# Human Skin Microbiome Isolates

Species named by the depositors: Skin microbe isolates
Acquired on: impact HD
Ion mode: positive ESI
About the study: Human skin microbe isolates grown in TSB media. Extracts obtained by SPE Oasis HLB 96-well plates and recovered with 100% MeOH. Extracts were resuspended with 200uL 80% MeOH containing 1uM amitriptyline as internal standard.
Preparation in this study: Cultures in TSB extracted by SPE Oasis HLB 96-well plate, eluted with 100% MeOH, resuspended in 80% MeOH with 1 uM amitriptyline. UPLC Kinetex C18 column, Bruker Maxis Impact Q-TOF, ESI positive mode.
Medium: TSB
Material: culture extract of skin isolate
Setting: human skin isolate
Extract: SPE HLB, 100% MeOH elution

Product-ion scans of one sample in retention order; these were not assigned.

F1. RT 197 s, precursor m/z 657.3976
(70.0299 8%)
(86.0270 3%)
(110.0421 4%)
(120.0530 9%)
(126.0282 3%)
(127.0595 4%)
(129.0757 6%)
(136.0500 5%)
(155.0572 4%)
(169.1110 6%)
(171.0556 4%)
(171.1273 9%)
(183.1281 4%)
(195.0927 4%)
(197.1087 6%)
(199.1241 16%)
(217.1133 3%)
(263.1246 62%)
(264.1282 12%)
(360.1828 100%)
(361.1859 27%)
(459.2554 3%)

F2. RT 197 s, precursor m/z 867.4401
(70.0296 15%)
(86.0278 8%)
(86.0637 13%)
(120.0528 21%)
(127.0595 13%)
(129.0754 9%)
(136.0495 14%)
(143.0569 8%)
(155.0580 12%)
(171.0543 18%)
(183.1288 11%)
(189.0663 12%)
(193.0762 7%)
(199.0889 11%)
(207.0939 12%)
(227.0859 13%)
(230.0968 36%)
(244.1124 10%)
(263.1257 17%)
(297.1079 10%)
(298.1065 15%)
(343.1860 9%)
(426.1703 100%)
(427.1755 23%)
(497.2491 12%)
(525.2432 61%)
(526.2471 21%)
(638.3298 16%)

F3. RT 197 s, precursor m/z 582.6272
(70.0297 21%)
(84.0477 6%)
(110.0422 28%)
(115.0572 4%)
(120.0529 10%)
(129.0750 18%)
(136.0496 11%)
(166.0635 10%)
(169.1108 23%)
(181.0762 8%)
(197.1086 14%)
(209.0730 6%)
(217.1151 9%)
(226.1376 20%)
(245.1127 5%)
(248.1352 5%)
(261.1075 6%)
(263.1242 100%)
(264.1276 18%)
(266.1473 13%)
(320.1518 5%)
(326.1593 12%)
(377.1834 6%)
(385.6779 5%)
(389.2073 5%)
(395.1965 8%)
(526.2399 8%)
(580.2919 5%)

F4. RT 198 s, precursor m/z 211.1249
(70.0294 40%)
(84.0460 6%)
(86.0631 25%)
(91.0209 8%)
(98.0282 58%)
(99.0339 9%)
(110.0411 13%)
(114.0632 27%)
(122.9949 8%)
(127.0597 12%)
(134.9976 5%)
(138.1019 76%)
(139.1059 5%)
(153.0413 24%)
(154.0509 87%)
(155.1311 12%)
(156.1152 6%)
(183.1267 27%)
(195.0965 5%)
(209.1114 9%)
(211.1252 100%)

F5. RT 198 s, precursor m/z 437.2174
(70.0300 86%)
(84.0106 23%)
(84.0475 25%)
(102.0248 28%)
(110.0416 100%)
(115.0574 21%)
(120.0525 79%)
(129.0753 76%)
(136.0490 85%)
(169.1110 40%)
(211.1267 17%)
(217.1145 24%)
(226.1369 66%)
(229.1366 20%)
(233.1150 17%)
(245.1097 17%)
(254.1341 42%)
(263.1237 83%)
(266.1470 26%)
(274.1406 33%)
(320.1534 21%)
(326.1957 16%)
(371.1985 20%)
(371.6797 28%)
(372.1827 17%)
(377.1832 25%)
(389.2097 22%)
(395.1961 25%)

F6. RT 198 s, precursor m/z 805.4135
(70.0300 12%)
(86.0637 15%)
(115.0569 10%)
(120.0529 24%)
(127.0594 8%)
(129.0753 13%)
(136.0501 17%)
(143.0919 12%)
(155.0574 16%)
(166.0633 8%)
(171.0546 14%)
(189.0664 13%)
(199.0890 13%)
(207.0940 10%)
(226.1376 14%)
(227.0851 15%)
(235.0910 9%)
(244.1123 12%)
(263.1247 100%)
(264.1265 10%)
(341.1716 12%)
(351.1935 10%)
(353.2085 16%)
(360.1836 83%)
(389.1764 9%)
(424.2852 16%)
(452.2803 14%)
(805.4114 30%)

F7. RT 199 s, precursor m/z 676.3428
(70.0296 10%)
(104.0225 8%)
(120.0524 11%)
(129.0751 4%)
(136.0492 3%)
(166.0635 12%)
(169.1109 4%)
(181.0758 7%)
(189.0669 3%)
(197.1085 3%)
(201.0870 6%)
(209.0733 6%)
(217.1153 10%)
(226.1378 18%)
(229.0835 7%)
(245.1127 8%)
(263.1243 100%)
(264.1273 19%)
(326.1604 7%)
(374.1622 3%)
(376.1604 15%)
(377.1638 4%)
(389.2117 6%)
(588.3028 4%)
(633.3420 3%)
(676.3408 8%)

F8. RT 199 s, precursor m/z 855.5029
(169.1108 3%)
(197.1089 6%)
(199.0882 4%)
(263.1248 19%)
(264.1281 3%)
(296.1844 7%)
(298.1641 18%)
(360.1826 100%)
(361.1857 22%)
(362.1888 3%)
(369.2402 6%)
(395.2578 4%)
(397.2376 36%)
(398.2408 8%)
(459.2557 6%)
(468.3140 7%)
(478.2976 6%)
(496.3091 35%)
(497.3116 10%)
(855.5018 16%)

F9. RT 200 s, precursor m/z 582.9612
(70.0295 20%)
(84.0471 8%)
(110.0417 28%)
(115.0586 4%)
(120.0529 12%)
(129.0755 20%)
(136.0492 14%)
(166.0621 11%)
(169.1113 23%)
(181.0762 10%)
(197.1092 11%)
(209.0728 7%)
(217.1147 10%)
(226.1375 20%)
(245.1125 6%)
(248.1358 5%)
(261.1074 5%)
(263.1244 100%)
(264.1268 17%)
(266.1462 15%)
(320.1530 5%)
(326.1605 13%)
(371.6801 7%)
(377.1864 7%)
(389.2091 5%)
(395.1965 10%)
(526.2418 9%)
(579.7914 5%)

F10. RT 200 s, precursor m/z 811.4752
(70.0296 8%)
(86.0639 5%)
(120.0525 8%)
(127.0596 6%)
(129.0747 6%)
(136.0500 5%)
(155.0572 9%)
(169.1119 7%)
(171.0541 6%)
(189.0669 5%)
(197.1081 7%)
(207.0948 4%)
(217.1017 5%)
(226.1382 8%)
(227.0856 5%)
(254.1353 15%)
(263.1248 29%)
(264.1255 4%)
(325.2126 14%)
(353.2091 22%)
(360.1825 100%)
(361.1859 24%)
(407.2604 5%)
(424.2859 15%)
(452.2820 19%)
(453.2857 5%)
(459.2538 4%)
(811.4733 5%)

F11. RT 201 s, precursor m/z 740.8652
(70.0298 9%)
(120.0529 5%)
(166.0632 11%)
(167.0597 6%)
(181.0764 3%)
(185.0714 10%)
(209.0737 6%)
(217.1156 23%)
(218.1182 3%)
(226.1377 16%)
(233.0786 18%)
(245.1130 12%)
(261.0753 8%)
(263.1244 100%)
(264.1276 19%)
(326.1604 6%)
(351.1928 5%)
(374.1620 4%)
(389.2106 5%)
(392.1741 4%)
(585.3380 3%)
(588.3013 4%)
(610.8192 8%)
(611.3222 7%)
(633.3387 4%)
(714.3840 12%)
(715.3880 6%)

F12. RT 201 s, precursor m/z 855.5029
(169.1106 4%)
(197.1087 8%)
(199.0881 5%)
(263.1245 20%)
(296.1849 8%)
(298.1641 20%)
(299.1668 3%)
(360.1829 100%)
(361.1861 23%)
(362.1871 3%)
(369.2410 6%)
(395.2578 5%)
(397.2376 38%)
(398.2411 8%)
(459.2557 6%)
(468.3137 8%)
(478.2981 6%)
(496.3094 33%)
(497.3119 10%)
(855.5007 14%)

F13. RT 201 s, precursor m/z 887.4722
(120.0525 6%)
(136.0494 5%)
(155.0577 7%)
(183.1280 7%)
(211.1257 7%)
(233.1116 7%)
(245.1127 5%)
(252.1194 7%)
(261.1085 11%)
(268.1515 4%)
(326.1969 4%)
(337.2136 37%)
(338.2159 7%)
(365.2092 49%)
(366.2125 10%)
(408.1850 5%)
(480.2772 51%)
(481.2805 15%)
(484.2885 3%)
(505.2408 4%)
(512.2816 4%)
(562.2648 5%)
(627.3497 10%)
(628.3533 3%)
(744.4085 6%)
(772.4046 13%)
(773.4083 7%)
(887.4713 100%)

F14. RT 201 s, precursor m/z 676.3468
(70.0297 11%)
(86.0634 8%)
(120.0528 18%)
(129.0758 7%)
(136.0498 8%)
(166.0633 11%)
(181.0745 8%)
(189.0663 29%)
(205.0783 7%)
(209.0747 7%)
(213.1045 7%)
(217.1156 11%)
(226.1377 15%)
(245.1122 7%)
(263.1241 100%)
(264.1274 21%)
(273.1457 12%)
(318.1706 6%)
(326.1586 6%)
(347.1981 12%)
(375.1940 24%)
(376.1607 17%)
(386.2342 8%)
(460.2870 28%)
(461.2906 8%)
(488.2816 24%)
(489.2861 7%)
(676.3506 8%)

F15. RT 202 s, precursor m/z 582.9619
(70.0300 24%)
(84.0481 6%)
(110.0421 24%)
(115.0584 9%)
(120.0526 12%)
(129.0760 19%)
(136.0493 17%)
(166.0631 11%)
(169.1108 21%)
(183.1286 7%)
(197.1082 15%)
(209.0734 6%)
(211.1258 10%)
(217.1161 12%)
(226.1382 23%)
(229.1373 8%)
(245.1133 7%)
(248.1347 6%)
(261.1096 6%)
(263.1244 100%)
(264.1269 20%)
(266.1465 14%)
(326.1603 9%)
(371.6773 6%)
(377.1841 6%)
(395.1996 8%)
(473.2711 15%)
(526.2394 10%)

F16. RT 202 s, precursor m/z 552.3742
(70.0295 11%)
(86.0637 6%)
(183.1281 39%)
(184.1315 5%)
(211.1255 48%)
(212.1285 7%)
(229.1375 100%)
(230.1408 15%)
(306.2054 4%)
(324.2172 9%)
(342.2280 5%)
(439.2853 3%)
(552.3735 9%)

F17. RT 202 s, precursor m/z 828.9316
(115.0577 6%)
(120.0529 4%)
(147.0508 4%)
(183.1290 3%)
(209.0744 5%)
(226.1014 19%)
(244.1133 26%)
(245.1153 5%)
(323.1600 6%)
(341.1721 100%)
(342.1744 20%)
(395.2215 7%)
(406.2015 7%)
(408.2531 3%)
(434.1979 21%)
(435.2008 6%)
(436.2510 7%)
(488.2473 5%)
(526.2670 12%)
(527.2694 3%)
(531.2538 8%)
(532.2539 3%)
(616.3462 6%)
(644.3395 12%)
(645.3435 9%)
(646.3467 4%)
(673.3381 24%)
(674.3412 11%)

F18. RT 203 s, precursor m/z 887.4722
(120.0527 9%)
(136.0496 6%)
(155.0579 9%)
(183.1288 10%)
(211.1248 7%)
(217.1148 5%)
(229.1380 8%)
(233.1119 8%)
(245.1122 7%)
(252.1191 9%)
(261.1091 11%)
(263.1255 5%)
(268.1517 5%)
(337.2139 36%)
(338.2158 7%)
(365.2103 49%)
(366.2131 9%)
(383.2210 22%)
(408.1845 6%)
(480.2771 53%)
(481.2798 13%)
(512.2817 6%)
(627.3493 16%)
(628.3513 6%)
(744.4106 7%)
(772.4066 15%)
(773.4075 6%)
(887.4714 100%)

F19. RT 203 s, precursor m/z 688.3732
(70.0297 17%)
(86.0632 8%)
(116.0419 27%)
(120.0521 8%)
(129.0751 6%)
(136.0499 9%)
(155.0581 12%)
(169.1111 100%)
(170.1140 10%)
(171.0539 9%)
(197.1092 21%)
(199.0877 7%)
(227.0865 7%)
(229.1368 8%)
(263.1264 15%)
(310.1999 7%)
(338.1246 51%)
(339.1269 11%)
(409.2020 46%)
(410.2050 12%)
(410.2358 7%)
(437.1976 65%)
(438.2013 21%)
(550.2830 11%)
(568.3343 11%)
(573.3156 11%)
(574.3164 7%)
(683.3986 7%)

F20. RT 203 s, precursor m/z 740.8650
(70.0298 14%)
(120.0535 13%)
(129.0763 9%)
(155.0587 8%)
(166.0634 8%)
(183.1281 23%)
(185.0706 15%)
(217.1157 23%)
(226.1382 16%)
(233.0792 15%)
(245.1124 17%)
(261.0752 9%)
(263.1245 96%)
(264.1272 17%)
(266.0996 28%)
(341.1713 8%)
(351.1929 100%)
(352.1969 22%)
(379.1887 58%)
(380.1927 10%)
(450.2650 22%)
(478.2625 45%)
(479.2653 12%)
(489.2597 10%)
(527.2219 8%)
(591.3478 8%)
(610.8232 8%)
(714.3826 9%)

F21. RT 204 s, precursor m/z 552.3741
(70.0297 13%)
(86.0638 7%)
(183.1283 43%)
(184.1313 6%)
(211.1254 48%)
(212.1283 8%)
(229.1375 100%)
(230.1409 15%)
(306.2057 4%)
(324.2173 9%)
(342.2288 5%)
(552.3732 7%)

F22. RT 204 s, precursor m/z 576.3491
(70.0296 20%)
(86.0636 42%)
(127.0590 8%)
(155.0576 16%)
(183.1280 31%)
(211.1254 20%)
(231.1530 50%)
(232.1565 10%)
(317.1846 8%)
(324.2176 7%)
(331.1823 11%)
(342.1931 18%)
(342.6952 8%)
(356.1913 14%)
(390.7213 51%)
(391.2227 25%)
(391.7244 9%)
(404.7195 100%)
(405.2204 65%)
(405.7217 19%)
(410.2433 14%)
(447.2650 26%)
(447.7676 20%)
(461.2652 36%)
(461.7667 16%)
(517.8099 9%)
(518.3087 10%)
(574.3564 38%)

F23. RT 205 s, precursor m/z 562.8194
(70.0297 32%)
(72.0455 12%)
(84.0116 11%)
(86.0639 21%)
(101.0415 13%)
(120.0533 30%)
(129.0751 24%)
(136.0496 15%)
(171.0549 14%)
(171.1267 61%)
(181.0743 11%)
(199.0881 23%)
(199.1248 52%)
(200.1254 12%)
(217.1152 14%)
(226.1355 11%)
(227.0859 35%)
(245.0986 100%)
(246.1000 15%)
(263.1255 19%)
(342.1715 37%)
(343.1715 13%)
(344.1732 28%)
(427.2624 15%)
(455.2595 46%)
(456.2623 17%)
(472.2905 25%)
(486.2649 14%)

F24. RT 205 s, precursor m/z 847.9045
(70.0299 5%)
(115.0576 5%)
(120.0527 6%)
(143.0925 4%)
(155.0569 3%)
(171.0539 4%)
(189.0670 4%)
(207.0934 4%)
(209.0718 5%)
(226.1017 8%)
(227.0854 7%)
(244.1126 9%)
(263.1241 7%)
(341.1713 24%)
(342.1719 5%)
(434.1980 5%)
(526.2347 5%)
(663.8156 10%)
(664.3143 7%)
(677.8135 5%)
(678.3140 6%)
(783.8718 4%)
(784.3799 3%)
(825.3987 4%)
(839.3964 4%)
(839.8926 5%)
(840.3969 3%)
(847.9028 100%)

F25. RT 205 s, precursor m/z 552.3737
(70.0296 16%)
(86.0634 10%)
(120.0533 3%)
(183.1283 46%)
(184.1316 5%)
(211.1255 49%)
(212.1279 7%)
(229.1375 100%)
(230.1403 15%)
(244.1132 3%)
(306.2060 5%)
(324.2166 9%)
(342.2284 5%)
(552.3741 7%)

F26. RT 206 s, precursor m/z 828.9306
(115.0577 5%)
(120.0529 4%)
(147.0518 3%)
(198.1033 3%)
(209.0726 4%)
(226.1012 15%)
(244.1132 25%)
(245.1145 6%)
(323.1603 6%)
(341.1716 100%)
(342.1746 20%)
(343.1764 3%)
(395.2214 7%)
(406.2018 6%)
(434.1963 19%)
(435.2019 6%)
(436.2492 8%)
(488.2450 6%)
(526.2665 13%)
(527.2698 3%)
(531.2524 8%)
(532.2565 3%)
(616.3447 7%)
(644.3405 13%)
(645.3436 11%)
(673.3381 26%)
(674.3416 10%)
(675.3427 4%)

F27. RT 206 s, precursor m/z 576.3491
(70.0294 22%)
(86.0638 50%)
(110.0410 13%)
(115.0580 10%)
(120.0532 14%)
(129.0756 11%)
(136.0493 11%)
(155.0576 24%)
(183.1285 27%)
(211.1262 27%)
(229.1377 13%)
(231.1528 49%)
(232.1556 12%)
(331.1845 10%)
(342.1923 12%)
(342.6945 12%)
(356.1904 17%)
(390.7216 48%)
(391.2214 28%)
(404.7197 100%)
(405.2206 65%)
(405.7230 15%)
(410.2473 14%)
(447.2662 21%)
(447.7659 22%)
(461.2643 31%)
(461.7621 15%)
(574.3532 14%)

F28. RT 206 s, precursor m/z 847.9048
(70.0295 4%)
(86.0636 4%)
(115.0574 6%)
(120.0523 5%)
(136.0495 4%)
(181.0757 5%)
(189.0665 5%)
(209.0726 6%)
(226.1001 7%)
(227.0861 5%)
(244.1134 4%)
(263.1249 6%)
(341.1725 14%)
(342.1741 5%)
(434.1971 6%)
(526.2332 4%)
(590.2798 4%)
(663.8176 10%)
(664.3161 6%)
(664.8192 4%)
(677.8142 6%)
(678.3188 5%)
(678.8175 4%)
(783.8694 5%)
(784.3701 4%)
(839.3930 5%)
(839.8892 4%)
(847.9034 100%)

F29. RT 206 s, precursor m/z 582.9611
(70.0296 25%)
(84.0475 7%)
(86.0639 8%)
(110.0422 23%)
(120.0527 15%)
(129.0753 18%)
(136.0495 12%)
(156.0526 5%)
(166.0624 11%)
(169.1113 21%)
(181.0755 9%)
(183.1281 12%)
(197.1084 12%)
(211.1252 12%)
(217.1145 16%)
(226.1373 21%)
(229.1376 8%)
(245.1122 15%)
(263.1241 100%)
(264.1283 18%)
(266.1467 15%)
(320.1505 6%)
(326.1593 10%)
(371.6789 8%)
(377.1831 6%)
(389.2095 6%)
(395.1962 9%)
(526.2418 7%)

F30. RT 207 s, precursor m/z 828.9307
(115.0579 6%)
(120.0530 4%)
(147.0521 4%)
(198.1037 4%)
(209.0733 5%)
(226.1014 17%)
(244.1132 27%)
(245.1152 6%)
(323.1610 7%)
(341.1717 100%)
(342.1746 19%)
(395.2207 8%)
(406.2014 7%)
(408.2528 4%)
(434.1969 19%)
(435.2002 4%)
(436.2492 6%)
(488.2456 5%)
(526.2670 11%)
(527.2700 4%)
(531.2532 8%)
(616.3442 5%)
(644.3419 10%)
(645.3433 10%)
(646.3438 4%)
(673.3381 22%)
(674.3405 9%)
(675.3429 4%)

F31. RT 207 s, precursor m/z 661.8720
(70.0297 8%)
(86.0639 6%)
(120.0526 6%)
(148.0358 5%)
(183.1286 5%)
(197.1082 4%)
(199.0882 4%)
(209.0729 4%)
(245.0973 100%)
(246.1000 17%)
(263.1244 6%)
(296.1838 6%)
(297.1751 4%)
(298.1635 10%)
(342.1714 8%)
(355.1516 6%)
(360.1817 9%)
(397.2368 18%)
(398.2403 4%)
(455.2604 10%)
(468.3142 4%)
(472.2879 4%)
(496.3094 20%)
(497.3117 6%)
(555.3289 4%)
(583.3224 18%)
(584.3267 10%)
(593.3632 4%)

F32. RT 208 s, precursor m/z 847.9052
(86.0637 4%)
(115.0587 6%)
(120.0526 8%)
(136.0495 4%)
(181.0762 5%)
(189.0668 6%)
(209.0742 6%)
(226.1010 9%)
(227.0862 6%)
(244.1143 5%)
(263.1233 6%)
(323.1601 4%)
(341.1719 15%)
(434.1970 8%)
(526.2308 5%)
(590.2825 4%)
(663.8127 11%)
(664.3197 7%)
(664.8201 6%)
(677.8105 6%)
(678.3124 5%)
(783.8741 5%)
(784.3751 5%)
(825.8900 4%)
(839.3929 5%)
(839.8930 5%)
(840.3940 4%)
(847.9041 100%)

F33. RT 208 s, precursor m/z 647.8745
(70.0301 8%)
(86.0634 5%)
(110.0421 3%)
(120.0525 8%)
(129.0748 5%)
(136.0495 5%)
(143.0559 4%)
(155.0582 8%)
(169.1104 6%)
(171.0544 4%)
(183.1277 10%)
(195.0932 5%)
(197.1096 11%)
(211.1265 10%)
(229.1371 5%)
(230.0976 6%)
(263.1242 65%)
(264.1282 11%)
(296.1844 4%)
(312.1803 6%)
(331.1497 4%)
(360.1829 100%)
(361.1856 27%)
(440.2468 6%)
(523.2864 9%)
(541.2944 12%)
(542.2929 4%)
(644.7888 4%)

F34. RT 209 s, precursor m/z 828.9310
(70.0294 5%)
(115.0574 9%)
(120.0525 7%)
(147.0512 5%)
(183.1281 4%)
(198.1043 5%)
(199.0884 4%)
(209.0735 6%)
(226.1019 23%)
(244.1134 32%)
(245.1145 6%)
(323.1611 7%)
(341.1721 100%)
(342.1739 20%)
(395.2211 8%)
(406.2021 7%)
(434.1978 21%)
(435.2015 6%)
(436.2491 5%)
(488.2458 5%)
(526.2679 14%)
(527.2665 5%)
(531.2529 9%)
(616.3444 5%)
(644.3400 8%)
(645.3425 10%)
(673.3384 21%)
(674.3424 9%)

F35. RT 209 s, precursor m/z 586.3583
(70.0293 21%)
(84.0482 4%)
(86.0637 7%)
(110.0422 15%)
(120.0523 8%)
(129.0758 11%)
(136.0495 9%)
(155.0588 3%)
(166.0634 4%)
(169.1114 9%)
(181.0750 3%)
(183.1280 32%)
(184.1317 4%)
(197.1079 5%)
(211.1259 40%)
(212.1276 6%)
(217.1158 6%)
(226.1378 9%)
(245.1124 5%)
(263.1243 100%)
(264.1273 22%)
(266.1448 5%)
(306.2023 4%)
(324.2167 9%)
(326.1615 4%)
(376.2151 4%)
(377.1849 3%)
(586.3560 8%)

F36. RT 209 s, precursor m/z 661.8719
(70.0295 20%)
(86.0631 27%)
(110.0413 12%)
(120.0525 38%)
(127.0579 12%)
(129.0759 20%)
(136.0497 18%)
(155.0590 15%)
(169.1117 18%)
(171.0542 17%)
(183.1273 27%)
(189.0662 28%)
(197.1092 12%)
(207.0944 10%)
(211.1257 12%)
(227.0856 13%)
(229.1363 17%)
(245.0974 100%)
(246.1022 13%)
(263.1247 35%)
(297.1774 8%)
(298.1641 17%)
(342.1716 13%)
(360.1833 33%)
(397.2332 21%)
(455.2602 11%)
(496.3105 17%)
(583.3242 16%)

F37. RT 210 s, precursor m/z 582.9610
(70.0296 9%)
(86.0634 4%)
(110.0418 12%)
(120.0516 7%)
(129.0752 10%)
(136.0509 4%)
(166.0630 6%)
(169.1112 10%)
(183.1291 16%)
(197.1083 6%)
(211.1250 25%)
(217.1152 6%)
(226.1389 8%)
(263.1239 100%)
(264.1279 14%)
(266.1467 5%)
(324.2177 6%)
(326.1593 5%)
(376.2119 5%)
(395.1939 5%)
(420.2035 5%)
(473.2715 5%)
(499.7374 14%)
(500.2412 8%)
(522.7427 5%)
(535.2582 4%)
(580.2557 9%)
(580.7581 7%)

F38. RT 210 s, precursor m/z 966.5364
(263.1247 16%)
(360.1826 100%)
(361.1857 23%)
(362.1888 3%)
(381.2054 6%)
(409.2016 16%)
(410.2053 4%)
(459.2544 3%)
(480.2769 5%)
(508.2735 20%)
(509.2766 6%)
(607.3447 8%)

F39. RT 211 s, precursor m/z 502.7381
(70.0296 11%)
(120.0527 73%)
(287.1256 12%)
(323.1574 13%)
(349.6539 10%)
(358.6595 21%)
(359.1585 10%)
(371.6667 14%)
(380.6721 18%)
(381.1739 9%)
(384.1829 11%)
(396.6940 19%)
(397.1979 12%)
(398.1838 7%)
(407.1876 60%)
(407.6897 32%)
(408.1918 9%)
(420.1960 23%)
(420.6953 11%)
(429.2006 100%)
(429.7027 55%)
(430.2041 16%)
(474.1971 11%)
(480.7213 22%)
(481.2225 15%)
(493.7316 13%)
(494.2335 9%)
(502.7373 100%)

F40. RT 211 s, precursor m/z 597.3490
(70.0298 21%)
(86.0636 35%)
(101.0402 22%)
(116.0420 66%)
(120.0530 27%)
(169.1102 15%)
(197.1076 23%)
(199.0872 15%)
(226.1010 55%)
(227.0851 60%)
(242.1323 20%)
(245.1118 14%)
(296.1837 26%)
(297.1747 36%)
(298.1647 54%)
(342.1726 56%)
(343.1751 17%)
(345.7041 16%)
(395.2556 15%)
(397.2372 75%)
(398.2404 20%)
(427.2672 17%)
(455.2606 36%)
(456.2620 20%)
(496.3087 100%)
(497.3146 29%)
(583.3210 36%)
(593.3638 24%)

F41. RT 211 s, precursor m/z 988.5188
(70.0292 1%)
(86.0636 2%)
(120.0524 2%)
(155.0570 1%)
(169.1117 1%)
(171.0531 2%)
(189.0670 2%)
(197.1085 1%)
(263.1239 7%)
(264.1265 1%)
(360.1824 36%)
(361.1870 10%)
(362.1881 2%)
(381.2052 2%)
(409.2022 3%)
(410.2021 1%)
(480.2767 2%)
(508.2741 5%)
(509.2765 2%)
(607.3431 2%)
(608.3456 1%)
(841.4460 3%)
(842.4505 1%)
(945.4894 1%)
(960.4567 10%)
(961.4588 6%)
(962.4584 2%)
(988.5178 100%)

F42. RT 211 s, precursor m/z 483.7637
(70.0297 30%)
(120.0523 15%)
(129.0748 12%)
(140.0449 26%)
(166.0630 8%)
(169.1107 59%)
(170.1144 10%)
(185.0714 11%)
(197.1085 58%)
(198.1116 10%)
(263.1241 100%)
(264.1255 20%)
(268.1866 8%)
(292.1158 13%)
(294.1676 13%)
(296.1842 61%)
(297.1889 14%)
(310.1286 25%)
(360.1822 76%)
(361.1844 19%)
(367.2627 10%)
(381.2058 23%)
(393.2424 17%)
(394.2468 8%)
(395.2568 53%)
(396.2603 19%)
(409.2028 30%)
(410.2084 11%)

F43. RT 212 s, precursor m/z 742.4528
(70.0298 11%)
(86.0636 10%)
(120.0524 13%)
(127.0592 22%)
(155.0576 50%)
(183.1282 84%)
(184.1315 10%)
(211.1255 100%)
(212.1289 14%)
(217.1162 15%)
(231.1535 33%)
(245.1128 15%)
(274.1412 11%)
(284.1260 27%)
(302.1378 23%)
(324.2176 42%)
(370.2054 10%)
(371.2010 16%)
(399.1950 28%)
(441.3014 81%)
(442.3045 21%)
(484.2873 25%)
(512.2839 25%)
(513.2866 11%)
(597.3755 17%)
(625.3706 27%)
(626.3729 13%)
(742.4515 31%)

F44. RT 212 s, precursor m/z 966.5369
(263.1247 15%)
(360.1827 100%)
(361.1858 22%)
(362.1888 4%)
(381.2057 5%)
(409.2014 16%)
(410.2053 3%)
(459.2566 3%)
(480.2780 5%)
(508.2735 21%)
(509.2768 5%)
(607.3440 8%)
(608.3468 3%)

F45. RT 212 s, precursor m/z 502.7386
(70.0297 22%)
(120.0530 100%)
(121.0556 13%)
(129.0764 13%)
(167.0589 56%)
(183.1271 22%)
(263.1236 21%)
(266.0992 25%)
(287.1278 22%)
(302.1382 54%)
(323.1573 11%)
(351.1934 54%)
(358.6568 20%)
(371.6710 15%)
(379.1896 20%)
(380.6734 19%)
(396.6945 16%)
(407.1880 46%)
(407.6899 39%)
(408.1916 12%)
(420.1990 27%)
(429.2026 77%)
(429.7035 43%)
(430.2038 15%)
(474.1955 14%)
(480.7249 16%)
(481.2267 12%)
(502.7375 85%)

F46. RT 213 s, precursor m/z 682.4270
(70.0298 27%)
(86.0637 56%)
(183.1281 64%)
(185.1438 82%)
(211.1258 78%)
(213.1413 43%)
(229.1378 67%)
(231.1530 100%)
(232.1563 15%)
(245.1121 30%)
(324.2169 42%)
(404.7198 25%)
(405.2207 15%)
(441.3012 69%)
(455.2586 20%)
(461.2639 30%)
(461.7638 21%)
(462.2703 26%)
(510.7998 72%)
(511.3017 51%)
(511.8023 16%)
(517.8090 15%)
(553.3456 20%)
(567.3415 39%)
(567.8458 30%)
(568.3441 22%)
(623.8859 22%)
(624.3890 17%)

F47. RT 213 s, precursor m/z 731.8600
(70.0293 9%)
(86.0638 4%)
(120.0540 5%)
(129.0762 6%)
(130.9733 4%)
(136.0504 4%)
(166.0640 10%)
(171.0532 4%)
(181.0751 6%)
(189.0675 4%)
(209.0739 7%)
(217.1153 14%)
(226.1382 21%)
(245.1139 5%)
(263.1241 100%)
(264.1271 18%)
(326.1620 6%)
(340.1221 10%)
(360.1832 6%)
(374.1627 4%)
(389.2100 4%)
(392.1729 4%)
(487.1941 4%)
(585.3394 4%)
(622.0289 7%)
(644.0092 4%)
(714.3821 14%)
(715.3867 9%)

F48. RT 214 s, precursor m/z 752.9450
(70.0296 3%)
(263.1246 33%)
(264.1272 6%)
(360.1827 100%)
(361.1855 24%)
(362.1890 4%)
(638.3516 4%)
(751.4376 5%)

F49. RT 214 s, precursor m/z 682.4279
(70.0296 31%)
(86.0634 70%)
(129.0742 17%)
(169.1122 20%)
(183.1282 53%)
(185.1437 96%)
(211.1256 59%)
(213.1412 44%)
(229.1373 65%)
(231.1525 100%)
(245.1134 20%)
(263.1233 37%)
(324.2177 23%)
(360.1839 25%)
(404.7196 32%)
(441.3006 56%)
(461.2651 28%)
(461.7667 18%)
(462.2721 22%)
(510.7993 74%)
(511.3001 56%)
(511.8051 18%)
(553.3423 18%)
(567.3433 47%)
(567.8436 42%)
(568.3437 16%)
(623.8844 18%)
(624.3876 22%)

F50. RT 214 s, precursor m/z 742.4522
(70.0299 39%)
(86.0635 32%)
(120.0534 48%)
(127.0601 36%)
(129.0747 22%)
(155.0576 66%)
(169.1111 62%)
(171.0539 35%)
(183.1281 92%)
(189.0670 75%)
(197.1071 19%)
(211.1257 100%)
(212.1276 19%)
(229.1381 50%)
(231.1534 31%)
(263.1245 36%)
(284.1271 30%)
(302.1383 22%)
(324.2178 46%)
(338.1253 28%)
(399.1945 38%)
(409.1996 31%)
(441.3023 79%)
(442.3049 24%)
(484.2876 28%)
(512.2808 34%)
(625.3735 28%)
(742.4523 29%)

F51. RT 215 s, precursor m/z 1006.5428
(70.0298 9%)
(120.0535 9%)
(189.0669 10%)
(212.0847 8%)
(244.1138 9%)
(266.0985 9%)
(302.1372 59%)
(303.1398 10%)
(327.1904 8%)
(351.1934 65%)
(352.1955 10%)
(360.1809 12%)
(379.1903 54%)
(380.1931 13%)
(399.1577 9%)
(416.1856 28%)
(417.1884 8%)
(450.2656 35%)
(451.2701 8%)
(478.2620 100%)
(479.2633 25%)
(583.3243 9%)
(591.3498 34%)
(592.3517 12%)
(705.3940 17%)
(795.9821 8%)
(827.4396 10%)
(1002.5643 9%)
